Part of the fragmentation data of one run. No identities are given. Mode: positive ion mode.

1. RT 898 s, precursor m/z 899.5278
116.968: 87.4
134.978: 7.2
195.036: 100.0
237.083: 81.5

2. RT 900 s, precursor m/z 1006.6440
86.097: 16.7
125.000: 10.7
184.073: 100.0
812.615: 28.3
813.618: 5.2

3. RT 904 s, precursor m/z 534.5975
55.055: 1.0
57.071: 3.1
69.070: 2.6
71.086: 1.3
83.086: 1.3
85.102: 0.9
92.023: 1.7
97.102: 1.0
282.315: 2.5
284.330: 2.6
534.596: 100.0

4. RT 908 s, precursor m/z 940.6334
86.097: 14.7
125.000: 8.0
184.073: 100.0
746.605: 23.7
747.608: 4.3

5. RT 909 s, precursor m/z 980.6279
86.097: 16.1
125.000: 9.4
184.073: 100.0
786.600: 29.9
787.599: 6.5

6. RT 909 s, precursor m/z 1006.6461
86.097: 16.6
125.000: 9.4
184.073: 100.0
812.615: 29.6
813.617: 6.4

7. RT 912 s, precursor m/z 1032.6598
86.097: 17.1
125.000: 10.3
184.073: 100.0
838.630: 30.6
839.633: 6.2

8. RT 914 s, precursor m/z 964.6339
86.097: 17.0
125.000: 9.8
184.073: 100.0
770.604: 25.8
771.609: 5.9

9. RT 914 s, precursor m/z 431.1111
116.968: 100.0
134.978: 7.6
165.091: 8.2
166.094: 4.4
195.036: 89.2
237.083: 67.8

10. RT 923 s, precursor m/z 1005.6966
86.097: 15.6
125.000: 9.9
184.073: 100.0
811.669: 16.4

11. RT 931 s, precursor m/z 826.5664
86.097: 18.8
116.968: 66.2
125.000: 10.3
184.073: 100.0
185.077: 13.1
195.036: 84.1
632.537: 13.6

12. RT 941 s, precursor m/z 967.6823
86.097: 14.6
125.000: 9.3
184.073: 100.0
773.651: 15.1
774.645: 4.9

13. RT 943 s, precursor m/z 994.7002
86.097: 16.0
125.000: 9.9
184.073: 100.0
185.077: 5.4
799.667: 10.4
800.668: 10.9

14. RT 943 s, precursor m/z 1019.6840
86.097: 16.2
125.000: 9.6
184.073: 100.0
185.077: 5.7
824.651: 16.7
825.655: 16.8

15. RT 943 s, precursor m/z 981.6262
86.097: 5.4
116.968: 71.5
184.073: 36.7
195.036: 100.0

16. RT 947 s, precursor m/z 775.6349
86.097: 17.6
125.000: 10.3
184.073: 100.0
185.077: 11.2
538.619: 7.4

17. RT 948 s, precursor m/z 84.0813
53.003: 33.2
55.055: 100.0
67.021: 5.8
77.065: 5.7
84.081: 33.8

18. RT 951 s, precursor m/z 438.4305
57.071: 5.2
60.045: 4.0
71.086: 6.8
92.020: 6.4
338.378: 100.0
339.381: 8.2
368.387: 9.8
378.409: 8.0
396.420: 25.5

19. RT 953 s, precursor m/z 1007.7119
86.097: 15.3
125.000: 9.0
184.073: 100.0
813.683: 17.6

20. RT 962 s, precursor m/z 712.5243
92.022: 2.8
95.086: 2.5
254.248: 3.2
378.261: 6.9
676.547: 55.3
677.550: 10.3
712.524: 100.0

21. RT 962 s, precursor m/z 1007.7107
86.097: 14.9
125.000: 9.3
184.073: 100.0
813.683: 17.7

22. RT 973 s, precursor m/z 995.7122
86.097: 15.2
125.000: 9.1
184.073: 100.0
282.279: 20.9
599.502: 5.5
801.683: 16.9

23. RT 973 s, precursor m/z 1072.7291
86.097: 15.3
125.000: 11.4
184.073: 100.0
306.279: 35.7
307.282: 7.7
651.534: 9.2
652.538: 5.7
878.698: 29.9
879.701: 7.2

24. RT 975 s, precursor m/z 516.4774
57.071: 6.0
71.086: 4.4
92.020: 4.3
338.378: 100.0
339.381: 10.3
366.408: 9.7
516.476: 51.6

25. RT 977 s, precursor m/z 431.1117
116.968: 96.8
134.978: 8.1
195.036: 100.0
237.083: 72.9

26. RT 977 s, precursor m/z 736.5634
105.034: 100.0
184.074: 4.8
254.247: 6.4
278.248: 4.0
438.276: 62.5
439.278: 5.8
456.287: 15.7
718.554: 8.7
736.562: 5.7

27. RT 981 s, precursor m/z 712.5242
74.059: 9.5
81.069: 12.4
83.084: 8.5
86.022: 27.7
95.084: 18.7
100.037: 17.0
102.053: 10.6
109.099: 10.1
118.048: 31.9
130.047: 9.3
263.236: 24.2
324.253: 12.8
338.268: 24.0
342.263: 21.5
356.279: 37.9
378.260: 13.9
622.539: 10.7
636.557: 13.3
654.565: 20.3
676.547: 100.0
677.551: 18.1
712.525: 78.0

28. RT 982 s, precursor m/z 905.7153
67.055: 4.2
81.070: 4.9
86.097: 18.9
125.000: 11.8
184.073: 100.0
185.077: 6.1
905.717: 9.6

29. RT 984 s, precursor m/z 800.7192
86.097: 6.4
116.968: 12.4
184.073: 46.8
195.036: 15.2
237.083: 13.2
564.644: 100.0
565.647: 16.4

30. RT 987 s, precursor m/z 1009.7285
86.097: 14.8
125.000: 9.6
184.073: 100.0
815.699: 17.1

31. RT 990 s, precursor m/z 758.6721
86.097: 11.0
125.000: 5.7
184.073: 60.4
564.643: 100.0
565.647: 14.3

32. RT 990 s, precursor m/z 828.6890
86.097: 18.3
116.968: 4.5
125.000: 9.8
184.073: 100.0
195.036: 5.1
252.268: 9.8
264.268: 49.5
630.617: 6.6
648.629: 5.9
810.679: 6.8
828.683: 9.1

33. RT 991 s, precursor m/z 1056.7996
91.055: 4.0
95.086: 4.1
306.279: 9.9
308.294: 100.0
309.298: 6.4
310.310: 17.7
649.518: 4.3
651.533: 22.2

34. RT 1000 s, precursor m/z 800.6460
86.097: 14.8
116.968: 69.6
125.000: 7.8
184.073: 100.0
195.036: 99.1
564.643: 6.9

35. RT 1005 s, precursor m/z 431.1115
116.968: 93.2
134.979: 7.1
152.989: 4.1
165.091: 4.1
195.036: 100.0
237.082: 80.6

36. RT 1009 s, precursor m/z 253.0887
59.061: 100.0
108.927: 61.0
116.968: 57.5
126.937: 9.9
132.963: 14.4
150.956: 4.7
168.984: 41.4
195.036: 41.7
211.031: 5.4

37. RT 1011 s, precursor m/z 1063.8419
116.968: 13.6
195.036: 19.6
324.326: 100.0
325.329: 8.3
339.289: 4.3
625.518: 30.6
626.521: 4.7

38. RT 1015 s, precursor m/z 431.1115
116.968: 94.0
134.978: 6.4
165.090: 5.2
195.036: 100.0
237.083: 75.8

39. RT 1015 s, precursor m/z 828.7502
116.968: 15.4
184.073: 7.7
195.036: 17.9
237.083: 14.8
592.675: 100.0
593.678: 16.3

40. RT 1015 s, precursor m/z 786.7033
184.073: 21.6
592.675: 100.0
593.678: 17.0

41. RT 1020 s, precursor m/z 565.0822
116.968: 62.9
118.984: 4.0
195.036: 100.0
268.949: 6.7
310.996: 5.5
329.007: 8.5
371.054: 66.5
372.056: 4.2

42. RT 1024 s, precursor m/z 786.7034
86.097: 7.7
125.000: 4.7
184.073: 46.3
592.675: 100.0
593.678: 15.2

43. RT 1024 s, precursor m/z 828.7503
116.968: 42.7
184.073: 4.7
195.036: 58.0
237.083: 15.1
592.675: 100.0
593.678: 14.7

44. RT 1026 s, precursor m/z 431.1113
116.968: 86.5
134.978: 7.4
195.036: 100.0
237.083: 74.8

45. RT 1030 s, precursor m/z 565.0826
116.968: 58.1
118.984: 4.4
195.036: 100.0
268.949: 7.5
310.996: 5.9
329.007: 10.6
371.054: 69.7
372.057: 4.0

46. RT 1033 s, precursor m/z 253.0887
59.061: 100.0
108.927: 71.1
116.968: 56.5
126.937: 11.6
132.963: 18.3
150.956: 4.0
168.984: 53.6
193.002: 4.2
195.036: 47.2
211.030: 7.0

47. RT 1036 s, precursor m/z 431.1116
116.968: 93.0
134.978: 6.7
195.036: 100.0
237.083: 74.9

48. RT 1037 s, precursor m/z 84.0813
53.003: 25.1
55.055: 100.0
84.081: 22.3

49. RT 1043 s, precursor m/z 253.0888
59.061: 100.0
108.927: 64.2
116.968: 51.3
126.937: 11.2
132.963: 16.9
150.956: 4.2
168.984: 46.9
195.036: 40.4
211.031: 5.6

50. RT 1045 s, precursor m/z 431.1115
116.968: 97.2
134.978: 7.7
195.036: 100.0
237.083: 78.0

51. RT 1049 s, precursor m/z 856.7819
68.968: 4.8
116.968: 16.5
195.036: 19.9
237.082: 15.0
620.706: 100.0
621.709: 19.9

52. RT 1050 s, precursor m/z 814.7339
68.968: 5.0
86.097: 5.0
184.073: 31.4
620.706: 100.0
621.709: 17.0

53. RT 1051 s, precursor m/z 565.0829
116.968: 61.4
195.036: 100.0
268.949: 7.6
310.996: 7.0
329.007: 9.0
371.054: 73.8

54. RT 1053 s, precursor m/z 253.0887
59.061: 100.0
108.927: 68.7
116.968: 51.6
126.937: 11.6
132.963: 18.8
150.956: 4.5
168.984: 48.8
193.003: 5.5
195.036: 41.5
211.031: 6.4

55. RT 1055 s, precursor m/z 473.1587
92.023: 8.3
116.968: 91.4
134.979: 7.5
195.036: 100.0
237.083: 80.3

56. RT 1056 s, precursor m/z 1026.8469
81.070: 4.7
95.086: 5.2
324.325: 100.0
325.329: 27.3
605.549: 28.3
606.553: 15.2

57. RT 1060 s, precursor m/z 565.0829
116.968: 68.2
118.983: 4.1
195.036: 100.0
268.949: 7.2
310.996: 6.1
329.007: 11.0
371.054: 70.5

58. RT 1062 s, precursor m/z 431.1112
116.968: 90.0
134.978: 7.4
195.036: 100.0
237.083: 72.1

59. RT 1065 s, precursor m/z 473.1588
92.021: 6.8
116.968: 88.9
134.979: 8.0
195.036: 100.0
196.039: 4.3
237.083: 77.5

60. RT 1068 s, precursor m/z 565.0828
116.968: 59.2
195.036: 100.0
268.949: 8.4
310.997: 6.1
329.006: 10.5
371.054: 68.9

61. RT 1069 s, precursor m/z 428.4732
57.071: 5.7
58.066: 26.7
59.069: 3.5
71.086: 5.3
338.377: 17.5
339.381: 80.7
340.386: 25.6
341.395: 8.5
356.389: 9.0
357.391: 43.3
358.395: 10.8
428.473: 100.0

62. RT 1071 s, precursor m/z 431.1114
116.968: 87.8
134.979: 5.6
195.036: 100.0
237.083: 72.8

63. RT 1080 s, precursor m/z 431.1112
116.968: 87.9
134.978: 6.1
195.036: 100.0
237.083: 69.5

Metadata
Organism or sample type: Homo sapiens
Instrument: Q-Exactive MS
Study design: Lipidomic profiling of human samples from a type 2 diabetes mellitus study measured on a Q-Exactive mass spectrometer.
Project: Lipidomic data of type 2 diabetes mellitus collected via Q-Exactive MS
